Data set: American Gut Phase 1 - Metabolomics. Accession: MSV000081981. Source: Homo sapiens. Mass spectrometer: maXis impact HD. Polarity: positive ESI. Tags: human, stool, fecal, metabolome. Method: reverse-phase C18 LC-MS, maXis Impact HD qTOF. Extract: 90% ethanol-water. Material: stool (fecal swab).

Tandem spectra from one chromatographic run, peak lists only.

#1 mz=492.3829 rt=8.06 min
81.069 = 31
115.110 = 23
117.092 = 29
137.129 = 20
155.184 = 35
255.229 = 20
283.267 = 85
309.101 = 30
311.295 = 999
312.270 = 49
312.299 = 146
313.294 = 78
432.258 = 31
453.694 = 35
457.352 = 63
458.343 = 23
475.369 = 26

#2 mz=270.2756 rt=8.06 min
84.081 = 123
113.059 = 72
213.092 = 94
251.195 = 110
270.275 = 999

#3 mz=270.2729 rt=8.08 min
83.085 = 263
84.088 = 379
85.100 = 999
97.097 = 336
252.271 = 336

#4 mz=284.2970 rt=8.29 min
89.058 = 599
107.084 = 514
113.057 = 542
155.976 = 856
161.066 = 913
166.075 = 542
203.887 = 713
225.169 = 999
242.283 = 713
247.228 = 485
260.883 = 485
268.294 = 599
282.279 = 828

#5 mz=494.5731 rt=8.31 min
81.067 = 500
89.060 = 466
98.986 = 999
116.992 = 333
117.053 = 433
125.138 = 416
134.088 = 366
145.103 = 533
157.131 = 783
199.166 = 316
227.197 = 716
229.058 = 533
311.283 = 483
317.324 = 316
333.023 = 383
375.236 = 366
433.311 = 583
433.355 = 366
437.850 = 366
443.733 = 566
492.381 = 550
492.552 = 366

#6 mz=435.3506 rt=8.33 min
98.984 = 999
116.995 = 258
171.101 = 50
177.094 = 66
177.163 = 76
180.000 = 45
183.995 = 42
194.999 = 100
196.982 = 129
198.977 = 55
214.985 = 71
227.205 = 45
232.984 = 84
235.233 = 45
267.165 = 116
273.258 = 47
285.184 = 84
358.351 = 50
381.257 = 66
417.378 = 47
433.301 = 45

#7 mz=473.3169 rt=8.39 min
98.984 = 25
173.031 = 29
181.192 = 23
228.928 = 31
249.065 = 584
250.070 = 60
282.894 = 32
289.152 = 29
305.132 = 386
306.135 = 101
311.296 = 40
323.135 = 38
345.314 = 50
361.192 = 999
361.295 = 26
362.196 = 159
417.256 = 534
418.179 = 22
418.258 = 156
470.775 = 28
471.329 = 65
473.321 = 892

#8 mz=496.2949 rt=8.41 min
96.086 = 35
98.980 = 104
173.021 = 32
187.032 = 31
191.171 = 37
221.224 = 42
271.326 = 33
280.704 = 45
284.258 = 32
298.844 = 40
312.167 = 33
312.292 = 32
327.278 = 31
330.144 = 31
396.652 = 34
416.292 = 34
433.299 = 38
489.362 = 44
493.305 = 38
493.354 = 162
494.353 = 50
494.566 = 999

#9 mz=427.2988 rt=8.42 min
83.083 = 87
85.097 = 90
89.063 = 67
107.071 = 81
109.100 = 999
127.110 = 157
145.100 = 59
195.114 = 78
203.104 = 87
229.158 = 59
241.194 = 64
284.280 = 59
301.081 = 81
311.295 = 70
393.368 = 118
394.364 = 62
403.309 = 92
411.387 = 131
425.179 = 84
425.318 = 73
425.345 = 81
427.300 = 300

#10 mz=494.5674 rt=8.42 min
97.100 = 59
98.987 = 113
119.081 = 106
175.911 = 51
192.011 = 49
210.096 = 57
223.114 = 42
230.254 = 49
243.289 = 43
283.261 = 57
284.200 = 43
289.357 = 64
306.133 = 43
311.296 = 49
325.316 = 108
347.109 = 60
429.377 = 49
474.326 = 51
475.332 = 60
491.428 = 47
492.307 = 47
494.563 = 999

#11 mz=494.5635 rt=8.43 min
89.060 = 43
98.987 = 83
110.102 = 31
122.085 = 31
125.129 = 28
189.173 = 56
191.177 = 30
207.164 = 39
267.163 = 33
283.113 = 29
283.176 = 31
311.253 = 28
317.314 = 63
325.308 = 33
326.318 = 31
415.861 = 31
429.971 = 27
433.335 = 60
449.295 = 30
453.355 = 35
492.543 = 33
494.566 = 999

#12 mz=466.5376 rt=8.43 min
108.083 = 72
111.119 = 66
128.074 = 66
217.135 = 48
225.042 = 98
227.200 = 48
242.285 = 50
276.127 = 66
325.844 = 50
334.054 = 109
362.120 = 56
421.363 = 48
447.403 = 77
464.366 = 48
464.452 = 56
464.805 = 95
466.536 = 999

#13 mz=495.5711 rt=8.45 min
81.068 = 108
85.101 = 91
87.033 = 120
98.983 = 348
113.131 = 116
133.086 = 104
139.144 = 120
157.127 = 153
175.096 = 133
229.235 = 108
268.172 = 95
283.261 = 265
340.329 = 128
359.350 = 99
363.195 = 95
420.733 = 174
433.314 = 116
434.344 = 112
475.393 = 220
493.356 = 124
493.447 = 95
495.570 = 999

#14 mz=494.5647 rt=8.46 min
83.951 = 47
93.070 = 55
95.086 = 45
98.982 = 66
109.098 = 76
126.983 = 53
133.100 = 38
141.160 = 42
199.168 = 37
207.011 = 38
297.258 = 47
306.185 = 37
312.290 = 35
313.301 = 75
325.311 = 73
367.341 = 50
431.361 = 55
465.454 = 35
475.397 = 42
491.372 = 35
492.389 = 35
494.565 = 999

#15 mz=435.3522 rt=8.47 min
86.067 = 60
98.983 = 999
116.992 = 208
121.102 = 62
141.087 = 53
197.004 = 65
230.987 = 45
249.076 = 67
267.171 = 43
297.201 = 69
311.293 = 84
314.202 = 45
329.242 = 76
433.296 = 330

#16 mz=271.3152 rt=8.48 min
76.062 = 180
110.057 = 240
113.129 = 227
169.161 = 107
175.112 = 193
235.208 = 187
271.318 = 999

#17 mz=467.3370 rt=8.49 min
95.089 = 999
132.100 = 628
149.060 = 771
153.181 = 600
227.040 = 771
227.208 = 999
228.129 = 771
239.147 = 600
261.164 = 685
268.297 = 514
297.267 = 628
302.216 = 828
314.277 = 799
327.204 = 856
423.335 = 600
464.297 = 657

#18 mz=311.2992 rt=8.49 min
100.075 = 634
179.099 = 755
261.299 = 999
268.048 = 487
268.860 = 463
270.031 = 999
270.314 = 877
271.316 = 707
295.057 = 463
309.125 = 512
309.267 = 536

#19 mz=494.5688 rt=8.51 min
81.067 = 59
89.058 = 49
93.072 = 45
98.985 = 98
109.101 = 49
118.994 = 49
119.086 = 52
133.086 = 87
149.131 = 61
152.107 = 72
175.144 = 75
177.114 = 65
184.073 = 61
239.134 = 61
240.154 = 59
257.240 = 49
267.180 = 51
270.307 = 56
311.300 = 68
491.374 = 52
492.440 = 70
494.565 = 999

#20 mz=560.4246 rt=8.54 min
86.062 = 88
115.108 = 96
117.089 = 551
173.155 = 116
174.150 = 55
175.131 = 162
199.136 = 85
209.226 = 57
217.190 = 71
233.170 = 115
262.175 = 48
283.263 = 112
285.176 = 71
291.219 = 108
311.295 = 220
319.151 = 52
402.240 = 51
555.387 = 48
557.434 = 999
558.372 = 96
558.434 = 402
558.892 = 51

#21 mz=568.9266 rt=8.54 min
86.059 = 611
87.045 = 670
115.112 = 988
157.098 = 623
169.102 = 576
173.154 = 999
185.126 = 835
186.120 = 482
197.131 = 741
214.154 = 999
227.198 = 553
232.183 = 647
279.209 = 494
282.279 = 917
310.312 = 940
311.293 = 752
523.385 = 588
540.417 = 494
565.407 = 764
566.411 = 905
566.581 = 553
567.426 = 729

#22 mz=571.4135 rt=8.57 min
81.032 = 225
101.093 = 98
115.112 = 302
117.088 = 280
119.092 = 92
121.104 = 79
157.103 = 88
173.153 = 336
175.134 = 85
199.167 = 120
214.155 = 128
227.201 = 197
229.136 = 96
231.195 = 141
243.172 = 109
274.173 = 86
276.107 = 96
289.232 = 94
376.282 = 105
569.402 = 999
569.457 = 145
571.417 = 488

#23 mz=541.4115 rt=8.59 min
135.115 = 83
145.087 = 73
155.106 = 55
182.156 = 57
217.106 = 101
254.152 = 55
255.209 = 55
283.259 = 276
284.288 = 108
306.251 = 53
312.292 = 78
319.145 = 51
360.370 = 51
385.110 = 64
405.439 = 57
419.378 = 55
460.334 = 67
466.379 = 71
522.366 = 62
538.528 = 154
539.415 = 113
541.406 = 999

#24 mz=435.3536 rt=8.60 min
98.983 = 999
109.099 = 94
116.996 = 161
124.075 = 69
165.066 = 69
165.968 = 71
180.984 = 62
198.016 = 85
198.988 = 94
214.984 = 65
215.980 = 56
228.994 = 76
230.005 = 51
232.976 = 49
267.163 = 51
268.165 = 74
281.108 = 60
319.295 = 65
320.764 = 80
332.759 = 62
378.230 = 60
433.289 = 223

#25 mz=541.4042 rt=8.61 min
89.060 = 124
111.075 = 67
142.024 = 57
193.109 = 112
199.126 = 77
209.217 = 70
222.131 = 70
256.237 = 80
281.292 = 62
283.275 = 184
287.266 = 65
292.216 = 65
298.270 = 57
300.290 = 62
301.295 = 85
313.300 = 65
375.212 = 85
375.275 = 85
538.514 = 72
539.341 = 65
539.432 = 107
541.406 = 999

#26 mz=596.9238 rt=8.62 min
87.046 = 174
99.079 = 95
131.068 = 144
188.124 = 125
199.177 = 103
200.115 = 122
226.999 = 106
227.202 = 999
228.200 = 182
247.181 = 100
255.230 = 111
257.176 = 125
279.235 = 136
310.311 = 206
311.295 = 187
312.291 = 185
339.324 = 722
340.330 = 239
577.467 = 185
593.603 = 95
595.372 = 193
595.413 = 217

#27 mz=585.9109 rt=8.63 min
95.085 = 56
199.168 = 40
227.201 = 999
228.203 = 156
255.228 = 88
273.186 = 38
283.255 = 35
323.187 = 33
345.352 = 34
360.263 = 33
387.392 = 28
483.853 = 52
526.417 = 42
527.378 = 29
577.412 = 28
580.144 = 39
582.415 = 45
582.901 = 52
583.398 = 63
583.907 = 29
583.946 = 28
585.912 = 182

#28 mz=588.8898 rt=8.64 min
117.067 = 53
127.122 = 62
159.119 = 46
175.131 = 93
221.140 = 52
227.199 = 999
228.204 = 166
248.203 = 61
254.137 = 55
255.226 = 97
283.250 = 67
309.276 = 189
310.312 = 91
311.295 = 91
339.323 = 90
459.289 = 47
467.306 = 52
552.755 = 59
585.912 = 387
586.413 = 346
586.914 = 142
588.891 = 688

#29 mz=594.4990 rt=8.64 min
86.058 = 34
89.057 = 48
117.089 = 72
177.112 = 102
213.130 = 34
227.200 = 206
228.205 = 40
310.265 = 52
310.310 = 137
311.297 = 98
325.317 = 39
339.325 = 999
340.326 = 348
377.265 = 35
433.296 = 56
577.467 = 151
577.505 = 49
578.473 = 61
591.424 = 206
592.424 = 69
592.933 = 40
594.491 = 248

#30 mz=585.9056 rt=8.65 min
87.043 = 45
89.056 = 46
95.087 = 37
135.115 = 56
199.129 = 69
209.126 = 42
211.141 = 44
227.200 = 999
228.199 = 61
255.229 = 70
283.257 = 46
309.279 = 76
329.340 = 38
336.903 = 40
345.226 = 37
345.354 = 78
555.420 = 36
565.449 = 58
582.899 = 39
583.426 = 59
583.938 = 45
585.900 = 240

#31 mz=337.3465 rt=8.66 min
83.086 = 81
86.911 = 45
87.045 = 57
95.086 = 129
124.118 = 67
127.138 = 69
159.113 = 55
215.083 = 57
236.197 = 72
240.229 = 86
267.268 = 126
285.819 = 57
319.343 = 50
320.342 = 81
321.328 = 48
337.342 = 999

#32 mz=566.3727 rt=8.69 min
87.043 = 106
114.058 = 63
121.090 = 63
123.118 = 63
199.166 = 85
227.157 = 70
227.200 = 400
255.236 = 107
265.258 = 82
267.171 = 63
282.283 = 133
283.279 = 189
310.309 = 258
311.297 = 69
312.298 = 146
327.340 = 69
346.221 = 78
563.365 = 67
563.912 = 76
564.353 = 70
564.404 = 176
566.372 = 999

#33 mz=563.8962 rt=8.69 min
103.077 = 51
117.089 = 74
133.086 = 88
146.053 = 51
165.089 = 88
200.172 = 49
227.200 = 999
228.199 = 190
229.210 = 52
257.174 = 51
265.233 = 56
279.193 = 68
280.267 = 71
281.299 = 66
282.276 = 147
310.312 = 196
311.307 = 110
561.314 = 181
561.389 = 74
561.507 = 49
562.344 = 57
563.903 = 221

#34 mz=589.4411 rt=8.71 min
115.109 = 129
117.091 = 344
171.135 = 40
173.150 = 110
175.132 = 113
176.136 = 42
199.139 = 70
199.168 = 855
227.199 = 999
228.203 = 132
233.179 = 40
310.307 = 65
311.299 = 66
339.329 = 82
392.745 = 48
497.390 = 39
575.444 = 56
586.397 = 58
586.419 = 58
587.397 = 82
587.432 = 80
587.497 = 38

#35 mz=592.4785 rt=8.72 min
115.074 = 30
115.112 = 109
117.090 = 156
118.094 = 30
123.115 = 24
171.137 = 98
173.150 = 52
175.133 = 105
199.169 = 999
200.171 = 61
227.199 = 789
228.206 = 176
233.170 = 23
255.230 = 67
256.234 = 39
291.220 = 29
310.309 = 63
311.296 = 86
327.300 = 34
339.324 = 177
407.307 = 22
592.482 = 593

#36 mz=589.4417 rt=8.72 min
86.059 = 55
115.070 = 54
115.110 = 127
117.091 = 145
118.088 = 64
171.135 = 203
173.153 = 132
174.062 = 27
174.158 = 51
175.133 = 118
199.169 = 999
200.169 = 132
211.141 = 30
227.200 = 991
228.203 = 145
233.174 = 129
250.112 = 30
255.231 = 146
256.236 = 29
283.270 = 29
309.328 = 33
587.412 = 54

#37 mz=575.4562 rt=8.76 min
86.060 = 125
99.077 = 120
101.099 = 93
117.090 = 113
144.107 = 86
157.120 = 137
171.136 = 750
172.144 = 134
180.134 = 84
188.134 = 93
199.169 = 999
200.174 = 103
202.142 = 129
215.127 = 79
227.200 = 702
228.202 = 84
243.968 = 86
255.231 = 886
311.301 = 77
339.328 = 79
572.411 = 144
573.362 = 105

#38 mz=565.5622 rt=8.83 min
85.098 = 75
109.068 = 71
118.093 = 63
146.112 = 93
221.258 = 97
281.291 = 113
282.279 = 999
282.814 = 57
283.285 = 241
291.219 = 75
309.323 = 168
310.264 = 73
310.310 = 825
311.294 = 136
311.333 = 69
312.320 = 57
327.339 = 259
541.696 = 61
562.327 = 87
563.333 = 95
563.392 = 89
565.566 = 960

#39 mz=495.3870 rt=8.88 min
87.045 = 265
97.098 = 265
98.982 = 915
116.993 = 349
151.147 = 217
205.103 = 205
246.219 = 229
267.178 = 277
268.170 = 337
270.310 = 265
283.268 = 253
389.288 = 337
435.359 = 999
437.354 = 193
477.292 = 470
482.246 = 385
491.731 = 205
492.549 = 445
493.153 = 241
493.220 = 241
493.550 = 361

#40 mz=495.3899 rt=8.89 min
98.985 = 999
101.056 = 135
116.992 = 220
133.087 = 205
154.993 = 125
155.109 = 150
157.116 = 130
171.016 = 150
187.040 = 80
221.222 = 110
227.200 = 120
261.176 = 145
267.170 = 255
268.183 = 90
339.305 = 110
365.178 = 100
435.362 = 265
457.361 = 110
492.524 = 115
493.244 = 170

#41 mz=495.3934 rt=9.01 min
85.100 = 52
98.983 = 999
104.043 = 42
141.158 = 46
175.147 = 52
209.093 = 48
213.059 = 41
239.106 = 44
255.226 = 61
267.168 = 155
268.178 = 46
280.292 = 44
283.182 = 90
292.288 = 39
376.347 = 41
382.161 = 53
435.358 = 171
436.274 = 46
436.364 = 94
457.346 = 42
490.378 = 46
493.225 = 105

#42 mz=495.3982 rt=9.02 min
81.030 = 68
85.100 = 94
98.962 = 55
98.983 = 999
116.995 = 249
133.085 = 55
203.124 = 81
206.113 = 94
235.151 = 58
256.234 = 58
261.167 = 73
262.006 = 84
267.170 = 375
279.016 = 76
283.160 = 92
311.302 = 102
435.359 = 564
436.379 = 110
437.411 = 73
458.348 = 63
467.087 = 58
493.378 = 165

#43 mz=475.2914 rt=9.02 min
80.972 = 36
98.982 = 999
116.992 = 43
147.112 = 32
211.132 = 49
249.044 = 29
251.047 = 231
267.172 = 84
268.175 = 29
283.269 = 45
307.103 = 88
307.164 = 31
321.196 = 42
363.171 = 176
381.191 = 35
435.361 = 96
436.346 = 36
472.341 = 74
472.501 = 32
473.276 = 67
473.311 = 111
475.291 = 56

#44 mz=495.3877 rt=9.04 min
87.045 = 66
98.939 = 53
98.984 = 999
99.080 = 48
116.958 = 75
116.992 = 147
157.124 = 37
171.014 = 64
171.132 = 55
205.149 = 66
236.242 = 79
267.176 = 259
285.177 = 110
287.854 = 64
311.295 = 55
312.293 = 61
435.353 = 191
436.372 = 72
453.332 = 48
491.484 = 70
493.221 = 42
493.333 = 40

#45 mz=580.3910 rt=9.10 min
96.092 = 106
101.051 = 87
115.065 = 100
117.090 = 175
133.082 = 115
135.075 = 97
194.111 = 106
227.198 = 269
255.237 = 297
256.234 = 140
257.253 = 106
279.279 = 100
282.281 = 284
296.260 = 140
310.313 = 94
321.027 = 115
324.289 = 134
395.349 = 87
481.265 = 87
498.988 = 109
577.899 = 156
580.391 = 999

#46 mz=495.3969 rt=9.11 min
85.098 = 54
87.041 = 79
98.984 = 999
187.219 = 58
191.180 = 82
243.283 = 44
251.042 = 61
254.248 = 61
267.172 = 467
268.179 = 133
279.148 = 82
328.204 = 47
435.351 = 217
436.360 = 124
457.359 = 75
493.117 = 72
493.409 = 49

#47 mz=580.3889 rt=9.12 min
117.086 = 152
131.093 = 68
148.110 = 75
160.144 = 96
213.148 = 84
227.195 = 274
228.204 = 75
228.820 = 77
251.191 = 77
255.221 = 94
256.237 = 84
279.196 = 94
282.283 = 169
283.276 = 110
324.292 = 98
324.345 = 110
400.207 = 84
411.078 = 94
461.428 = 75
577.917 = 145
578.413 = 227
580.386 = 999

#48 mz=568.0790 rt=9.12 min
175.134 = 103
176.135 = 28
204.152 = 60
227.203 = 49
233.170 = 26
255.232 = 25
281.294 = 197
282.279 = 999
283.280 = 216
284.285 = 23
299.306 = 196
300.306 = 25
309.323 = 239
310.309 = 903
311.313 = 195
312.315 = 73
327.335 = 177
376.938 = 22
565.046 = 25
565.484 = 35
565.567 = 625
566.570 = 431

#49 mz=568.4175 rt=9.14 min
117.091 = 69
121.102 = 36
146.110 = 39
175.132 = 82
227.206 = 58
233.171 = 42
273.842 = 26
281.294 = 173
282.279 = 844
283.279 = 280
299.301 = 166
300.307 = 52
309.327 = 112
310.310 = 999
311.312 = 351
312.314 = 76
327.336 = 298
328.334 = 25
530.991 = 26
565.564 = 918
566.447 = 44
566.570 = 380

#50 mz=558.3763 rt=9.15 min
124.087 = 800
125.067 = 206
139.146 = 220
183.172 = 375
256.232 = 228
275.075 = 242
299.301 = 250
313.299 = 257
333.325 = 213
378.230 = 301
419.381 = 235
457.277 = 338
510.410 = 257
515.304 = 228
538.326 = 235
540.456 = 250
541.404 = 250
543.398 = 213
556.361 = 514
556.425 = 279
556.558 = 345
558.377 = 999

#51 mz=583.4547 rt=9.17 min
87.081 = 91
99.077 = 200
108.086 = 82
117.090 = 185
186.072 = 84
186.126 = 330
193.112 = 108
215.142 = 67
244.166 = 94
248.165 = 101
283.259 = 116
295.265 = 77
311.203 = 89
313.283 = 70
495.315 = 67
580.391 = 313
580.561 = 171
580.888 = 106
581.273 = 120
581.380 = 72
581.422 = 91
583.452 = 999

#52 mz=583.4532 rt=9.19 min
81.029 = 95
101.062 = 64
117.090 = 72
162.121 = 60
175.135 = 60
186.124 = 64
233.180 = 72
246.178 = 83
252.948 = 60
273.189 = 60
283.262 = 76
302.207 = 76
310.300 = 55
331.345 = 67
520.405 = 57
558.015 = 71
580.382 = 179
580.553 = 71
581.389 = 78
581.440 = 999
581.564 = 64
583.457 = 790

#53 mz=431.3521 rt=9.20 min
95.084 = 74
98.983 = 999
99.117 = 118
111.122 = 73
151.078 = 108
164.082 = 78
165.052 = 211
165.091 = 763
166.093 = 69
167.070 = 454
177.091 = 100
178.100 = 62
179.064 = 71
181.086 = 74
191.101 = 64
203.104 = 71
207.096 = 82
217.122 = 66
275.194 = 83
429.306 = 58
429.372 = 510
431.354 = 990

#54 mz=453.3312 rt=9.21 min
98.982 = 240
157.123 = 63
171.138 = 126
187.035 = 526
188.038 = 56
205.045 = 44
210.793 = 44
221.112 = 51
226.881 = 70
227.210 = 75
231.214 = 73
242.844 = 73
314.277 = 61
435.363 = 41
451.212 = 53
451.445 = 44
453.338 = 999

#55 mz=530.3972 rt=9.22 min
121.064 = 26
164.082 = 127
165.089 = 294
166.097 = 42
205.121 = 26
265.106 = 27
430.380 = 999
431.384 = 307
432.386 = 49
530.398 = 23

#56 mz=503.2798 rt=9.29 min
203.182 = 96
221.136 = 112
246.155 = 76
324.330 = 89
333.115 = 73
457.277 = 214
458.294 = 79
479.731 = 79
500.333 = 63
500.399 = 63
501.296 = 53
501.383 = 69
503.282 = 999

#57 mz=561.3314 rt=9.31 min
109.102 = 75
117.090 = 70
124.083 = 129
125.069 = 62
154.052 = 89
165.092 = 92
171.140 = 97
177.115 = 73
183.117 = 78
227.201 = 148
268.781 = 65
273.026 = 81
281.287 = 62
282.281 = 501
299.313 = 81
310.310 = 493
311.309 = 78
327.346 = 102
541.377 = 65
558.536 = 94
559.382 = 999
561.328 = 455

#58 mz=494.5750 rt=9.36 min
97.100 = 84
98.983 = 999
155.013 = 147
161.129 = 115
240.228 = 102
240.272 = 84
242.282 = 213
267.127 = 124
267.165 = 457
268.172 = 173
283.167 = 102
283.260 = 120
289.749 = 84
289.937 = 71
333.948 = 164
379.143 = 80
407.337 = 111
410.774 = 89
435.364 = 293
478.494 = 84
492.517 = 84
492.548 = 124

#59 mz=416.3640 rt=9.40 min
80.948 = 77
150.074 = 130
150.135 = 167
151.075 = 999
152.080 = 148
164.081 = 74
176.112 = 65
177.093 = 244
178.091 = 84
189.101 = 111
191.105 = 353
205.119 = 139
206.126 = 139
235.168 = 74
277.286 = 84
287.292 = 96
311.286 = 80
317.038 = 74
339.248 = 84
374.322 = 84
414.802 = 49
416.366 = 974

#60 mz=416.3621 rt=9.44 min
83.084 = 46
111.041 = 42
118.071 = 60
135.077 = 44
147.043 = 56
150.066 = 163
151.073 = 999
152.087 = 94
155.058 = 38
164.088 = 76
177.089 = 82
178.093 = 121
191.107 = 237
192.108 = 52
205.120 = 68
221.137 = 50
235.170 = 60
269.148 = 38
293.244 = 34
339.169 = 40
413.353 = 36
416.366 = 790

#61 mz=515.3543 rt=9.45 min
90.065 = 99
98.984 = 76
219.143 = 82
227.199 = 76
243.206 = 64
291.233 = 73
308.839 = 114
397.259 = 55
427.265 = 79
435.348 = 53
460.418 = 50
469.318 = 67
498.337 = 79
512.503 = 155
515.354 = 999

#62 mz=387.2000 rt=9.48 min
83.080 = 54
87.037 = 71
99.079 = 52
289.274 = 49
330.330 = 54
339.348 = 122
340.314 = 47
341.185 = 151
342.195 = 49
371.227 = 45
383.062 = 73
384.325 = 45
385.250 = 196
385.311 = 42
385.342 = 90
387.201 = 999

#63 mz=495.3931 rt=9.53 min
83.050 = 95
98.982 = 999
116.993 = 214
140.002 = 79
163.067 = 85
203.127 = 141
215.143 = 128
228.203 = 82
267.170 = 115
284.259 = 76
285.184 = 85
311.170 = 66
381.161 = 99
418.082 = 95
435.361 = 339
436.353 = 69
437.364 = 105
437.395 = 72
478.426 = 72
491.991 = 72
492.289 = 76
493.096 = 69
